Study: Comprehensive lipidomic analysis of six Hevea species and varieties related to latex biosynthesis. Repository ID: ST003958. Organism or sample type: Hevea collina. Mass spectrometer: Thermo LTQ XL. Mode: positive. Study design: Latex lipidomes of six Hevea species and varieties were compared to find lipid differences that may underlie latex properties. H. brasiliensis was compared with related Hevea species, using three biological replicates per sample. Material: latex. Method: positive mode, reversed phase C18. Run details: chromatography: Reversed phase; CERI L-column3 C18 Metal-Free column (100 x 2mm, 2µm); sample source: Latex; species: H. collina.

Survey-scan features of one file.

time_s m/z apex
371 299.1 5.4e3
378 225.0 2.1e3
380 341.1 2.6e3
382 503.1 4.8e3
382 209.1 1.5e3
385 223.1 2.5e3
387 359.0 4.4e3
391 341.1 3.5e3
395 583.2 2.7e3
397 341.1 3.7e3
398 1163.6 2.4e3
400 237.6 1.3e3
403 503.1 5.6e3
404 1146.6 2.9e3
406 219.2 2.1e3
408 341.1 4.3e3
411 223.1 3.4e3
412 359.0 4.5e3
413 341.1 4.3e3
415 281.0 4.7e3
416 299.1 6.3e3
416 341.1 3.7e3
418 341.1 5.6e3
420 221.1 4.5e3
422 595.2 2.3e3
428 209.1 1.6e3
429 341.1 4.9e3
429 583.2 4.2e3
432 299.1 5.6e3
432 223.1 2.5e3
432 1181.1 2.0e3
434 415.1 2.4e3
438 790.4 2.2e3
438 504.1 2.7e3
439 223.0 2.9e3
442 225.0 2.2e3
444 203.1 2.1e3
444 532.4 2.1e3
445 281.1 3.5e3
445 1106.7 3.3e3
